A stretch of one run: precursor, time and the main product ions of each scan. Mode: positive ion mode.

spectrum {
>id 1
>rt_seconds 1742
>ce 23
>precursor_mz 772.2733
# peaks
mz=633.2500 int=22
mz=514.6262 int=20
mz=459.1366 int=19
mz=369.1219 int=25
mz=258.7289 int=21
mz=203.0835 int=21
mz=202.0782 int=100
mz=121.9250 int=27
mz=93.8743 int=26
}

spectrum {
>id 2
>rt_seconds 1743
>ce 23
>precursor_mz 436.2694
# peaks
mz=414.2583 int=13
mz=291.9222 int=17
mz=228.9691 int=30
mz=202.0776 int=100
mz=162.1406 int=14
mz=88.9780 int=15
mz=52.9177 int=13
}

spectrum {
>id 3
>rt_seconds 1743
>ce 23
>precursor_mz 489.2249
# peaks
mz=489.2253 int=100
mz=486.3706 int=6
mz=425.0810 int=7
mz=269.3245 int=6
mz=228.9655 int=9
mz=219.2349 int=6
mz=202.0780 int=34
mz=172.8426 int=6
mz=125.0510 int=5
mz=59.0189 int=6
}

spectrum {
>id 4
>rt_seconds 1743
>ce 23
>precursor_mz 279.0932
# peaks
mz=279.0933 int=100
mz=231.1684 int=5
mz=230.1666 int=5
mz=228.9675 int=8
mz=202.0776 int=29
mz=173.1833 int=6
mz=100.9036 int=4
mz=94.0743 int=5
}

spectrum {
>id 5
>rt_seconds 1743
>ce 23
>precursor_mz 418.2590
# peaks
mz=338.7886 int=24
mz=235.1577 int=32
mz=220.1453 int=25
mz=202.0782 int=100
mz=196.1677 int=24
mz=160.8919 int=25
mz=57.9964 int=23
}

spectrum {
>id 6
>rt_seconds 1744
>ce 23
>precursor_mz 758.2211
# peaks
mz=758.2164 int=7
mz=503.1073 int=43
mz=464.2112 int=5
mz=429.0881 int=57
mz=415.0361 int=47
mz=365.3100 int=5
mz=359.0287 int=30
mz=355.0700 int=39
mz=341.0175 int=13
mz=299.0614 int=100
mz=281.0518 int=27
mz=239.0948 int=15
mz=228.9706 int=7
mz=222.8008 int=4
mz=221.0844 int=22
mz=167.0556 int=8
mz=149.0452 int=11
mz=118.8597 int=4
mz=107.9669 int=6
mz=86.9479 int=6
mz=80.9479 int=6
}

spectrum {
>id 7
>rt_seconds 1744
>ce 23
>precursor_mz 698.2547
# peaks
mz=631.9236 int=86
mz=446.2601 int=90
mz=357.0359 int=90
mz=328.7836 int=86
mz=221.0854 int=100
mz=128.9442 int=85
}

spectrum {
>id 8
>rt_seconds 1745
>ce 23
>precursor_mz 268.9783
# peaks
mz=268.9784 int=100
mz=225.4806 int=78
mz=159.2376 int=86
mz=151.4997 int=98
mz=139.5571 int=77
mz=104.5712 int=97
mz=97.1688 int=94
mz=89.4995 int=91
mz=82.7955 int=90
mz=67.3175 int=83
mz=51.5128 int=77
mz=50.9211 int=85
}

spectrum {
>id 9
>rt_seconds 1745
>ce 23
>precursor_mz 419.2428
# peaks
mz=355.2691 int=75
mz=317.9641 int=100
mz=184.2298 int=84
mz=176.7890 int=95
mz=165.8400 int=96
mz=113.9249 int=76
mz=103.1196 int=75
}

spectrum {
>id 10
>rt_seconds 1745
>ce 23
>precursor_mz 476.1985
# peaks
mz=424.1317 int=73
mz=228.9672 int=61
mz=216.7741 int=61
mz=202.0656 int=100
mz=124.9503 int=62
mz=85.9539 int=60
}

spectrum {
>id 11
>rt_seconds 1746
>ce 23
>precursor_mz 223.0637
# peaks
mz=223.0637 int=100
mz=188.9433 int=17
mz=178.0231 int=14
mz=102.1037 int=17
mz=101.0132 int=20
mz=72.0399 int=15
}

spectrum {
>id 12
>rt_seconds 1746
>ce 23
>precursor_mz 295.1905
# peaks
mz=273.8140 int=56
mz=269.7126 int=56
mz=225.0429 int=100
mz=126.0987 int=77
mz=115.0976 int=70
mz=106.0380 int=73
mz=97.1305 int=60
}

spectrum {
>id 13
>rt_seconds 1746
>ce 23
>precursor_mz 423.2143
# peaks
mz=423.2140 int=100
mz=336.3866 int=6
mz=308.3816 int=7
mz=245.1076 int=8
mz=228.9700 int=8
mz=69.9673 int=7
mz=50.0351 int=6
}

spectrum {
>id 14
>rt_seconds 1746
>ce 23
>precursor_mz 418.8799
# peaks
mz=386.1915 int=100
mz=378.1333 int=85
mz=267.9524 int=80
mz=246.7297 int=81
}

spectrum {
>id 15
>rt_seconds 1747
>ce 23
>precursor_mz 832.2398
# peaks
mz=691.2216 int=8
mz=429.0884 int=14
mz=415.0362 int=12
mz=372.9950 int=7
mz=359.0290 int=7
mz=355.0696 int=100
mz=342.1821 int=7
mz=299.0620 int=23
mz=297.9821 int=8
mz=291.8711 int=7
mz=284.8635 int=8
mz=281.0511 int=14
mz=239.0954 int=12
mz=228.9656 int=12
mz=221.0846 int=10
mz=202.0890 int=13
mz=202.0659 int=11
mz=120.0448 int=7
mz=107.9341 int=7
}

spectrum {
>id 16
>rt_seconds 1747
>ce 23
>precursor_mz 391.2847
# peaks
mz=303.9857 int=53
mz=291.7216 int=47
mz=228.9664 int=100
mz=226.8120 int=48
mz=224.1713 int=50
mz=206.9881 int=51
mz=173.1778 int=47
mz=127.1291 int=53
mz=120.9981 int=49
}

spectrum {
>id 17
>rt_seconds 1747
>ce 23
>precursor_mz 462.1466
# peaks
mz=324.9156 int=64
mz=228.9613 int=100
mz=120.0051 int=75
mz=102.0040 int=57
mz=93.1270 int=61
mz=72.0995 int=66
mz=64.9349 int=61
mz=54.8959 int=64
}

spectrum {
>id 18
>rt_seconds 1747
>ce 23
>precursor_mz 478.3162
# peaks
mz=231.2137 int=94
mz=186.7449 int=100
mz=137.0432 int=91
mz=74.0183 int=77
mz=73.5166 int=89
mz=52.5346 int=83
}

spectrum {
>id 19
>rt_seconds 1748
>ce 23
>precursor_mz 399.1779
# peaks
mz=399.1775 int=100
mz=228.9660 int=3
mz=130.9368 int=2
mz=91.0076 int=2
mz=82.0252 int=2
}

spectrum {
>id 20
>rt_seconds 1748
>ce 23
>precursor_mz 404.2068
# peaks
mz=228.9623 int=100
mz=202.0890 int=93
mz=145.9466 int=58
mz=115.9568 int=64
mz=51.9232 int=60
}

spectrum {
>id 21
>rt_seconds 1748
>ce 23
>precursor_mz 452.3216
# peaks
mz=437.3489 int=85
mz=204.9681 int=89
mz=88.9780 int=100
mz=81.2185 int=73
mz=81.1821 int=78
mz=79.5183 int=73
}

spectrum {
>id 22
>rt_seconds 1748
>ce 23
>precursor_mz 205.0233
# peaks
mz=205.0230 int=100
mz=202.0889 int=15
mz=200.8525 int=10
mz=194.0648 int=8
mz=130.9483 int=9
mz=59.0777 int=9
mz=56.9484 int=8
}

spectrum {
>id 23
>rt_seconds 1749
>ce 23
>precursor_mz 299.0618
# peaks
mz=299.0612 int=33
mz=296.2299 int=28
mz=290.0831 int=25
mz=256.0929 int=25
mz=228.9683 int=100
mz=219.0833 int=29
mz=136.9689 int=26
mz=114.9723 int=23
mz=113.8936 int=23
mz=109.1294 int=27
mz=67.0590 int=27
mz=52.0270 int=27
}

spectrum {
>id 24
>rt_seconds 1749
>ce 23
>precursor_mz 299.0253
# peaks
mz=228.9642 int=100
mz=225.1273 int=73
mz=139.1653 int=59
mz=67.0932 int=47
mz=60.0492 int=50
mz=55.0145 int=49
}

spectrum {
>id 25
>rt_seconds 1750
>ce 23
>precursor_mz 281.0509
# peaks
mz=281.0508 int=100
mz=228.9639 int=46
mz=226.0458 int=29
mz=202.0889 int=52
mz=168.1942 int=28
mz=149.8130 int=33
mz=80.0287 int=29
mz=59.8948 int=26
}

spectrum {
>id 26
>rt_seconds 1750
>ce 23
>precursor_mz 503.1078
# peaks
mz=415.0364 int=100
mz=304.9127 int=27
mz=299.0620 int=88
mz=281.0516 int=35
mz=253.1683 int=27
mz=230.7636 int=26
mz=228.9663 int=29
mz=171.0720 int=27
mz=149.0457 int=27
mz=139.1188 int=25
mz=105.1373 int=28
mz=88.8609 int=27
mz=61.0898 int=28
mz=54.0180 int=25
}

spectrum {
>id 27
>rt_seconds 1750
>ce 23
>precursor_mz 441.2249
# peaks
mz=441.2245 int=100
mz=147.2208 int=4
mz=115.6159 int=4
mz=104.1832 int=4
mz=76.7478 int=3
mz=76.6256 int=4
mz=74.9971 int=3
mz=62.3847 int=4
mz=57.6239 int=4
mz=51.5910 int=3
}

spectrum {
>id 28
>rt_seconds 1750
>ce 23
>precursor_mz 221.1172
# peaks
mz=221.1171 int=100
mz=153.6469 int=5
mz=90.9766 int=22
mz=88.4183 int=5
mz=88.2068 int=5
mz=87.4733 int=5
mz=73.8676 int=5
}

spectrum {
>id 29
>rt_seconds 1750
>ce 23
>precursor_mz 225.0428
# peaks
mz=225.0433 int=100
mz=199.9644 int=23
mz=85.9344 int=20
mz=56.0721 int=28
}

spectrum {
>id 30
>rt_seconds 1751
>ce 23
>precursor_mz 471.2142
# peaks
mz=471.2126 int=100
mz=233.7413 int=20
mz=159.1487 int=20
mz=69.9318 int=18
}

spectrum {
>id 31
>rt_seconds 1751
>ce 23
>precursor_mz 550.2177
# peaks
mz=458.7529 int=50
mz=352.7444 int=51
mz=346.7680 int=64
mz=345.6786 int=54
mz=270.3126 int=48
mz=233.0568 int=51
mz=228.9629 int=100
mz=144.8606 int=56
mz=108.0363 int=41
}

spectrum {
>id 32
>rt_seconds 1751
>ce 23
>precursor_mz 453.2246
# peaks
mz=453.2254 int=100
mz=300.7631 int=26
mz=146.0745 int=28
mz=123.9223 int=27
}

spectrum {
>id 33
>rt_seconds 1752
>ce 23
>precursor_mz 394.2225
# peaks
mz=228.9675 int=100
mz=222.1100 int=40
mz=216.8029 int=40
mz=180.1940 int=46
mz=88.9782 int=47
}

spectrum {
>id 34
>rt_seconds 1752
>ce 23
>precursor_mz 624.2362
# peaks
mz=490.6925 int=47
mz=340.0380 int=46
mz=228.9650 int=100
mz=202.0656 int=78
mz=119.8703 int=41
mz=94.9902 int=45
mz=90.0333 int=41
mz=76.9906 int=46
mz=69.0589 int=46
}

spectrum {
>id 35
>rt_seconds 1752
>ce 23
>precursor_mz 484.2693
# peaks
mz=484.2764 int=56
mz=402.8965 int=29
mz=316.9746 int=31
mz=228.9630 int=100
mz=208.1050 int=32
mz=168.9036 int=30
mz=136.9670 int=26
mz=106.9411 int=29
mz=100.1200 int=29
mz=51.9800 int=26
}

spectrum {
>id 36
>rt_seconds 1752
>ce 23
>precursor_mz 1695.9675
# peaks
mz=1076.0739 int=90
mz=830.5068 int=100
mz=726.1728 int=87
mz=658.4099 int=84
mz=551.0382 int=92
mz=426.9120 int=80
mz=380.8313 int=95
mz=366.2301 int=87
mz=240.8597 int=92
mz=161.2803 int=89
}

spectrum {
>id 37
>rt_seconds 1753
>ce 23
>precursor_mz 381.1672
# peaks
mz=381.1673 int=100
mz=221.2108 int=6
mz=220.4580 int=6
mz=202.0889 int=10
mz=113.2302 int=6
mz=101.6881 int=5
mz=71.6950 int=5
mz=59.3849 int=6
mz=59.2658 int=6
mz=54.3763 int=6
}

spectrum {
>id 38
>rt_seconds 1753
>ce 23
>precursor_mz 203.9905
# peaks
mz=203.9909 int=100
mz=137.8243 int=25
mz=97.9756 int=19
}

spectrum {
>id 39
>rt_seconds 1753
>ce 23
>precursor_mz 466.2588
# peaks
mz=394.8400 int=100
mz=334.1763 int=82
mz=117.0158 int=77
mz=76.0857 int=84
}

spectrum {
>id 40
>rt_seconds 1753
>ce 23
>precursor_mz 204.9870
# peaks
mz=204.9870 int=100
mz=88.9782 int=18
}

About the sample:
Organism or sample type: Homo sapiens
Mass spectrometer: Thermo Orbitrap Exploris 240
Strain: HFF-hTERT fibroblasts
Treatment: mock infection
Material: cultured fibroblast cells
Time: 72 hours post infection
Sample: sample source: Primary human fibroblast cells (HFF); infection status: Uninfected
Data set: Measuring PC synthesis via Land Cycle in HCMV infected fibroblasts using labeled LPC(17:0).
